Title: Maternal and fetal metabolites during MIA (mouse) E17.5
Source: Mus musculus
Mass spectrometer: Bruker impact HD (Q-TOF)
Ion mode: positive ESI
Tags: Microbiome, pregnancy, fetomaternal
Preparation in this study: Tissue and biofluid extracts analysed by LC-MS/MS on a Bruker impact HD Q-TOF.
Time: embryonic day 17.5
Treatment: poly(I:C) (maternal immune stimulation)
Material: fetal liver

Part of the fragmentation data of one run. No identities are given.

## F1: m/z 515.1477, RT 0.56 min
x 101.0208 y 91; x 127.0473 y 72; x 145.0499 y 121; x 159.0261 y 69
x 163.0633 y 215; x 177.0122 y 80; x 189.0025 y 77; x 191.0613 y 88
x 201.0051 y 107; x 214.9640 y 69; x 242.0517 y 135; x 263.0594 y 160
x 272.0615 y 220; x 321.0567 y 74; x 325.1162 y 283; x 335.0412 y 107
x 337.1057 y 151; x 344.0892 y 182; x 353.0863 y 179; x 363.0572 y 74
x 369.1053 y 83; x 379.1288 y 74; x 413.8550 y 94; x 425.1107 y 212
x 426.1215 y 118; x 434.1245 y 231; x 436.1062 y 74; x 515.1430 y 999

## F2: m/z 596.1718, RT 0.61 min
x 140.0242 y 110; x 145.0462 y 169; x 170.0308 y 126; x 191.0438 y 181
x 200.9329 y 208; x 214.0091 y 106; x 231.0898 y 150; x 234.9099 y 114
x 250.0939 y 134; x 261.0233 y 106; x 263.0589 y 118; x 272.0626 y 197
x 279.0333 y 106; x 290.0262 y 114; x 296.9579 y 106; x 325.1106 y 130
x 344.0888 y 452; x 345.0476 y 122; x 353.1000 y 378; x 367.0747 y 185
x 369.1081 y 134; x 425.1080 y 177; x 425.4694 y 134; x 434.1557 y 106
x 435.1155 y 114; x 441.0932 y 106; x 515.1544 y 212; x 596.1735 y 999

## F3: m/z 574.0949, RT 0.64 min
x 97.0254 y 84; x 117.0582 y 61; x 127.0378 y 94; x 136.0614 y 999
x 137.0642 y 84; x 145.0504 y 214; x 159.0264 y 57; x 163.0616 y 206
x 235.0622 y 50; x 250.0947 y 48; x 252.9774 y 59; x 267.0173 y 55
x 271.0765 y 71; x 276.1442 y 52; x 316.9881 y 55; x 324.8421 y 50
x 325.1081 y 109; x 348.0670 y 348; x 428.0336 y 344; x 429.0387 y 50
x 470.1140 y 57; x 484.0561 y 52; x 487.1578 y 50; x 524.0521 y 197
x 525.0530 y 48; x 542.0593 y 84; x 542.0965 y 55; x 574.1000 y 923

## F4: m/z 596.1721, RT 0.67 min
x 137.0564 y 107; x 163.0615 y 95; x 182.0902 y 107; x 197.0801 y 101
x 200.9319 y 95; x 202.0019 y 113; x 202.9941 y 76; x 207.0262 y 98
x 261.0061 y 134; x 272.0717 y 174; x 279.0475 y 101; x 289.0465 y 98
x 297.0356 y 82; x 344.0923 y 281; x 346.0425 y 86; x 353.0911 y 174
x 362.0920 y 79; x 374.0959 y 98; x 375.0753 y 95; x 380.9079 y 119
x 424.0826 y 86; x 434.1160 y 205; x 487.1557 y 92; x 506.6599 y 110
x 507.1454 y 89; x 515.1257 y 110; x 515.6512 y 110; x 596.1779 y 999

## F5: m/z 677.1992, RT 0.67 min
x 91.0363 y 117; x 145.0442 y 166; x 152.0569 y 121; x 162.0704 y 183
x 163.0581 y 175; x 176.0356 y 100; x 189.0136 y 133; x 191.0398 y 150
x 191.2236 y 104; x 200.0475 y 221; x 243.0185 y 137; x 261.0430 y 100
x 276.9926 y 125; x 279.0821 y 129; x 289.0000 y 187; x 314.9764 y 100
x 323.0720 y 104; x 325.1096 y 142; x 344.0819 y 341; x 365.1009 y 125
x 414.0960 y 117; x 425.1168 y 395; x 434.1264 y 221; x 506.1418 y 383
x 596.1756 y 125; x 596.6849 y 154; x 600.7917 y 108; x 677.2034 y 999

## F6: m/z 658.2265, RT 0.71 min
x 85.0268 y 464; x 91.0452 y 124; x 99.0302 y 84; x 115.0375 y 67
x 127.0441 y 165; x 136.0522 y 81; x 145.0495 y 999; x 146.0453 y 94
x 163.0589 y 659; x 164.0608 y 81; x 166.0880 y 198; x 232.9561 y 84
x 255.0206 y 71; x 272.9892 y 84; x 289.0659 y 94; x 290.0953 y 111
x 325.1116 y 898; x 326.1188 y 192; x 393.3332 y 67; x 485.5901 y 74
x 487.1676 y 350; x 488.1844 y 74; x 504.2035 y 87; x 519.0102 y 84
x 541.1776 y 84; x 636.6567 y 84; x 649.2117 y 151; x 649.2528 y 74

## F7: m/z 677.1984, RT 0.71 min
x 97.0259 y 213; x 145.0480 y 144; x 166.0810 y 120; x 182.0452 y 189
x 191.0338 y 148; x 200.0461 y 269; x 209.0513 y 112; x 263.0592 y 293
x 272.0649 y 485; x 284.0633 y 140; x 297.0358 y 108; x 328.0449 y 108
x 337.9855 y 116; x 345.0518 y 116; x 347.1057 y 112; x 353.0891 y 132
x 354.0939 y 108; x 365.0548 y 112; x 425.1179 y 638; x 434.1307 y 261
x 498.3881 y 136; x 506.1510 y 385; x 515.1505 y 349; x 516.1586 y 201
x 520.9884 y 116; x 544.9260 y 136; x 596.1548 y 285; x 677.1946 y 999

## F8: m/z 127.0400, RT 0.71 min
x 81.0318 y 118; x 84.9594 y 999; x 88.0187 y 135; x 98.9977 y 101
x 99.0151 y 148; x 104.0228 y 148; x 108.0462 y 97; x 109.0406 y 105
x 120.9839 y 110; x 122.9949 y 110; x 127.0385 y 881

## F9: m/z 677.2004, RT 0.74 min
x 182.0361 y 107; x 185.0412 y 70; x 247.0429 y 86; x 272.0677 y 189
x 303.0393 y 68; x 321.0396 y 64; x 325.1102 y 167; x 327.0945 y 70
x 344.0902 y 88; x 347.0960 y 86; x 353.0903 y 153; x 424.9911 y 64
x 425.1164 y 173; x 434.1188 y 103; x 434.5247 y 66; x 506.1496 y 211
x 514.3408 y 72; x 515.1489 y 197; x 515.6167 y 66; x 535.0674 y 66
x 579.6813 y 70; x 585.1333 y 74; x 596.1699 y 167; x 596.6651 y 76
x 597.1789 y 84; x 606.2711 y 76; x 674.1653 y 68; x 677.2028 y 999

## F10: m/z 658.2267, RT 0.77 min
x 85.0273 y 259; x 91.0398 y 78; x 97.0274 y 45; x 100.8791 y 53
x 109.0272 y 38; x 127.0413 y 141; x 145.0501 y 705; x 146.0518 y 102
x 163.0601 y 642; x 164.0582 y 42; x 172.9442 y 40; x 185.0406 y 38
x 212.0263 y 49; x 325.1143 y 999; x 326.1211 y 134; x 327.1181 y 78
x 343.1047 y 49; x 364.0003 y 85; x 397.4454 y 44; x 432.9446 y 47
x 436.1665 y 44; x 487.1635 y 105; x 488.1634 y 78; x 505.1944 y 44
x 557.4996 y 44; x 645.1833 y 69; x 649.2081 y 74; x 649.2485 y 111

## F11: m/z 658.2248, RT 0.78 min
x 85.0280 y 373; x 99.0433 y 86; x 127.0391 y 212; x 127.0591 y 55
x 137.0234 y 52; x 145.0495 y 999; x 163.0586 y 956; x 164.0680 y 178
x 187.0660 y 76; x 206.9775 y 48; x 261.0189 y 62; x 289.0905 y 93
x 297.0569 y 50; x 317.1208 y 67; x 325.1104 y 894; x 326.1255 y 88
x 328.1200 y 64; x 336.8706 y 55; x 373.9063 y 52; x 384.3750 y 59
x 479.9357 y 69; x 487.1597 y 447; x 488.1736 y 176; x 503.0552 y 78
x 506.1651 y 57; x 568.9452 y 64; x 649.2027 y 174; x 651.2287 y 59

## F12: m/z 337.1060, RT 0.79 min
x 85.0277 y 72; x 112.0491 y 68; x 112.9965 y 82; x 134.0434 y 79
x 170.0639 y 68; x 188.0974 y 62; x 201.0985 y 68; x 219.0148 y 99
x 220.0874 y 51; x 235.0493 y 116; x 250.9633 y 92; x 254.0392 y 55
x 281.0090 y 62; x 321.1446 y 68; x 330.8413 y 38; x 337.1023 y 999
